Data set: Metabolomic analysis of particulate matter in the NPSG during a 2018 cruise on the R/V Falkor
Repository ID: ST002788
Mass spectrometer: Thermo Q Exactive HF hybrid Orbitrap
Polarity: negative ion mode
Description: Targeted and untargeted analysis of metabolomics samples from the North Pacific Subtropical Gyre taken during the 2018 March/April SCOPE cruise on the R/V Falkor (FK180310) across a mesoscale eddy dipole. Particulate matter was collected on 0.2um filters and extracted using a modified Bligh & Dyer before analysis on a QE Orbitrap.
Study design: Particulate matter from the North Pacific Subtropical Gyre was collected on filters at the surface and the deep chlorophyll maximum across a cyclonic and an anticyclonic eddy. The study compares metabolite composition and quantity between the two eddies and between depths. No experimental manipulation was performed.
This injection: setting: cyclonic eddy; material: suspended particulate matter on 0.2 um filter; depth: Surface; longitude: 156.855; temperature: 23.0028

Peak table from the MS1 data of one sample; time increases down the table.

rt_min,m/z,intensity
14.85,124.051,2.9e5
14.85,160.051,2.9e5
14.85,121.040,2.8e5
14.85,97.040,2.8e5
14.85,149.046,2.7e5
14.85,144.056,2.7e5
14.85,173.045,2.6e5
14.85,125.035,2.5e5
14.85,96.911,2.4e5
14.85,172.062,2.3e5
14.85,80.916,2.3e5
14.85,202.073,2.3e5
14.85,146.071,2.2e5
14.85,137.035,2.2e5
14.85,201.078,2.2e5
14.85,146.035,2.1e5
14.85,108.056,2.1e5
14.85,94.913,2.1e5
14.85,216.089,2.1e5
14.85,114.019,1.7e5
14.85,190.073,1.6e5
14.85,185.082,1.6e5
14.85,123.019,1.5e5
14.85,60.974,1.5e5
14.85,139.050,1.4e5
14.85,94.029,1.3e5
14.85,164.046,1.2e5
14.87,90.009,5.8e5
14.87,133.040,2.6e5
14.87,187.062,2.3e5
14.87,161.046,2.1e5
14.87,119.024,2.1e5
14.87,89.013,2.1e5
14.87,135.055,1.6e5
14.87,101.023,1.1e5
14.87,219.087,1.1e5
14.88,61.009,1.6e5
14.88,234.923,7.0e4
14.90,346.872,1.2e5
14.91,60.979,1.3e5
14.93,142.962,1.1e5
14.96,61.010,1.5e5
14.96,147.029,1.1e5
14.96,134.071,1.0e5
14.98,149.994,1.1e5
14.99,114.019,1.5e5
14.99,60.958,1.0e5
15.01,65.013,5.4e5
15.01,116.927,3.6e5
15.01,259.119,1.7e5
15.01,60.974,1.6e5
15.01,108.039,6.4e4
15.02,100.003,1.0e5
15.04,157.015,1.2e5
15.04,113.035,1.1e5
15.04,94.963,1.1e5
15.04,110.043,8.4e4
15.05,85.028,1.5e5
15.05,152.046,1.1e5
15.07,60.967,3.5e5
15.07,61.036,1.9e5
15.08,149.962,1.2e5
15.08,96.008,1.2e5
15.08,184.062,7.4e4
15.13,96.056,1.3e5
15.13,108.056,1.1e5
15.13,150.030,1.0e5
15.13,348.869,9.6e4
15.15,133.984,6.2e5
15.15,61.027,2.2e5
15.15,210.078,1.0e5
15.15,96.976,9.6e4
15.15,234.923,8.3e4
15.16,166.054,1.2e5
15.16,60.980,1.1e5
15.18,180.957,4.0e5
15.18,156.942,3.8e5
15.19,150.959,1.4e5
15.19,243.124,1.4e5
15.19,94.963,1.2e5
15.19,213.073,8.7e4
15.21,96.911,1.9e5
15.21,129.018,1.5e5
15.21,133.040,1.4e5
15.21,135.055,1.3e5
15.22,134.960,1.4e5
15.27,60.870,5.9e5
15.28,122.035,6.6e5
15.28,134.035,6.4e5
15.28,130.040,6.1e5
15.28,118.040,5.4e5
15.28,159.067,4.8e5
15.28,107.043,4.0e5
15.28,66.009,3.8e5
15.28,149.046,3.3e5
15.28,190.073,2.2e5
15.28,99.019,2.1e5
15.28,146.035,2.0e5
15.28,216.089,1.9e5
15.28,113.035,1.6e5
